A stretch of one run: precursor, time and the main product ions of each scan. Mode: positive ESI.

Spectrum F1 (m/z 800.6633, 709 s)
(283.263 10000) | (284.265 4307) | (307.266 7847) | (308.265 2688) | (683.427 4253) | (741.498 3237) | (742.500 5088) | (743.498 2064) | (787.481 2668) | (798.445 2793)

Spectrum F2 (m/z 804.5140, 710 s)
(283.264 2328) | (284.261 1558) | (683.420 10000) | (684.429 2485) | (685.437 2386) | (709.452 2585) | (710.450 1383) | (787.488 6348) | (788.482 3081) | (789.485 1350)

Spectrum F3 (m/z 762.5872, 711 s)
(249.184 1114) | (538.337 1719) | (579.353 1184) | (650.463 2175) | (651.463 1851) | (705.500 2465) | (706.497 1342) | (719.516 1237) | (760.703 956) | (762.584 10000)

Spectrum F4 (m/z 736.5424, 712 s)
(327.074 707) | (453.221 825) | (467.232 1180) | (575.500 733) | (579.360 1476) | (593.374 4297) | (594.377 1357) | (719.517 10000) | (720.519 5435) | (721.523 1395)

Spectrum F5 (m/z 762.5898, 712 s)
(184.072 801) | (324.132 665) | (579.363 814) | (583.489 712) | (594.387 807) | (650.457 1573) | (705.495 1432) | (760.456 977) | (760.717 645) | (762.590 10000)

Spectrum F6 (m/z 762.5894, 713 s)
(474.314 558) | (538.348 637) | (579.349 633) | (591.499 615) | (650.462 1702) | (651.460 951) | (705.496 776) | (719.532 785) | (760.723 585) | (762.589 10000)

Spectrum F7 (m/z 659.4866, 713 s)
(202.036 1494) | (305.156 1080) | (376.380 1183) | (407.087 1139) | (437.376 1050) | (591.493 10000) | (592.505 5444) | (593.500 1953) | (595.800 1050) | (650.416 1021)

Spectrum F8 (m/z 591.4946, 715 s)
(297.306 1177) | (298.272 1085) | (301.259 1072) | (310.311 1202) | (323.306 850) | (336.323 941) | (389.388 1163) | (425.306 1281) | (572.581 915) | (591.491 10000)

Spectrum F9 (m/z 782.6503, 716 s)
(307.263 8096) | (308.264 2659) | (309.276 10000) | (310.278 2131) | (594.379 1077) | (719.510 1573) | (720.514 1857) | (722.517 901) | (741.505 1902) | (742.499 1505)

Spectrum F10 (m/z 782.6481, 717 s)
(307.263 7842) | (308.263 1467) | (309.279 10000) | (310.280 3547) | (593.377 1090) | (719.528 1016) | (720.520 963) | (721.529 828) | (741.509 3708) | (742.499 2167)

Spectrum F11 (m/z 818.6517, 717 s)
(550.408 2238) | (591.506 1175) | (662.531 1262) | (706.529 5625) | (708.540 1113) | (719.514 1100) | (815.585 1100) | (815.629 1713) | (816.065 1737) | (818.655 10000)

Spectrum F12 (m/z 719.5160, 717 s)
(453.220 5220) | (579.361 8315) | (591.502 9673) | (592.501 6235) | (593.374 7061) | (594.372 6265) | (705.498 3523) | (717.485 5322) | (717.599 2368) | (719.516 10000)

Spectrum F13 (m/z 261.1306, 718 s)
(186.109 491) | (217.140 520) | (259.153 431) | (259.214 461) | (261.130 10000)

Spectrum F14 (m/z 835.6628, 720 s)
(310.281 1484) | (336.148 2000) | (429.338 1606) | (807.995 2152) | (831.641 3909) | (832.625 3606) | (832.701 1879) | (833.628 3000) | (833.658 2878) | (835.672 10000)

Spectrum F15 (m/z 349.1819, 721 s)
(186.116 772) | (312.262 577) | (329.161 659) | (349.182 10000)

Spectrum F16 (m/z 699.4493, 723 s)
(267.117 695) | (359.019 789) | (538.323 815) | (576.496 989) | (598.488 1423) | (599.481 976) | (608.394 1036) | (683.547 675) | (697.651 668) | (699.449 10000)

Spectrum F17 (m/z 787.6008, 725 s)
(184.072 6133) | (198.970 1486) | (302.982 1334) | (592.502 2008) | (739.423 2793) | (740.427 1334) | (743.526 1967) | (752.622 1376) | (786.003 1334) | (787.601 10000)

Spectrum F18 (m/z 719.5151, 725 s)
(195.001 2006) | (453.223 2988) | (461.204 2976) | (463.221 2181) | (591.490 10000) | (592.501 4023) | (593.373 6118) | (594.377 3279) | (717.444 8804) | (719.513 5815)

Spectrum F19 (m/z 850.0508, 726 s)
(187.123 735) | (400.247 815) | (576.508 692) | (591.482 887) | (597.485 771) | (791.485 707) | (807.998 10000) | (808.995 1709) | (846.629 1940) | (847.485 930)

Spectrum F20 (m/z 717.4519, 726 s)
(195.004 5606) | (437.203 5034) | (453.218 4140) | (461.200 5927) | (462.214 3250) | (575.512 5194) | (591.493 10000) | (592.499 6085) | (593.378 3089) | (715.590 5079)

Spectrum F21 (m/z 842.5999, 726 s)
(184.071 5593) | (293.244 5026) | (617.508 5478) | (651.277 5478) | (717.436 5198) | (739.418 10000) | (741.434 6440) | (820.562 5082) | (839.482 8471) | (840.620 8530)

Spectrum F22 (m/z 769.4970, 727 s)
(184.074 4182) | (195.001 10000) | (226.949 2434) | (407.876 1292) | (487.244 1509) | (575.501 2080) | (577.500 1246) | (598.479 1771) | (765.461 1486) | (767.485 4846)

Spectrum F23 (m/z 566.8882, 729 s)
(226.951 10000) | (227.949 1255) | (257.063 1046) | (282.273 1059) | (299.256 1085) | (314.860 1020) | (363.806 1385) | (411.118 1059) | (413.146 1360) | (437.150 1033)

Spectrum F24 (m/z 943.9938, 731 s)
(240.896 586) | (296.873 499) | (647.647 621) | (658.700 557) | (664.617 592) | (664.641 714) | (665.633 644) | (682.634 10000) | (683.639 2983) | (943.988 2751)

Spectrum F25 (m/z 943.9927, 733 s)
(393.764 740) | (504.926 870) | (572.190 1240) | (615.763 777) | (682.637 1508) | (683.630 2969) | (684.634 953) | (709.455 842) | (908.984 851) | (943.993 10000)

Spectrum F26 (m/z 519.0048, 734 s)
(266.182 1945) | (304.112 3281) | (312.958 2141) | (368.977 3044) | (377.969 2004) | (395.483 10000) | (402.151 2063) | (402.809 2357) | (424.486 3025) | (451.483 1985)

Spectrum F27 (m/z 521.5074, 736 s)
(352.318 3379) | (368.975 4988) | (386.477 10000) | (395.483 6782) | (424.469 5908) | (433.478 4919) | (433.985 3035) | (451.481 4114) | (480.480 7793) | (507.498 4551)

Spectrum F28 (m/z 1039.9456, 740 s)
(718.711 2622) | (897.938 2268) | (922.009 4153) | (923.020 2008) | (940.764 2035) | (977.944 5439) | (995.968 3264) | (1005.953 2200) | (1021.932 6489) | (1039.945 10000)

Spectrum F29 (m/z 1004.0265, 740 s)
(230.888 1901) | (319.200 758) | (451.790 758) | (854.781 912) | (890.282 797) | (895.397 758) | (922.019 1573) | (943.985 10000) | (945.000 2957) | (981.762 854)

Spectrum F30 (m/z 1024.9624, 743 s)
(922.006 2932) | (924.018 1688) | (983.923 3020) | (984.020 2069) | (985.958 1764) | (1001.943 10000) | (1002.937 2563) | (1003.938 3948) | (1005.962 3274) | (1011.934 2576)

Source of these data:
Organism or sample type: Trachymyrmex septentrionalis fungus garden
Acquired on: maXis
This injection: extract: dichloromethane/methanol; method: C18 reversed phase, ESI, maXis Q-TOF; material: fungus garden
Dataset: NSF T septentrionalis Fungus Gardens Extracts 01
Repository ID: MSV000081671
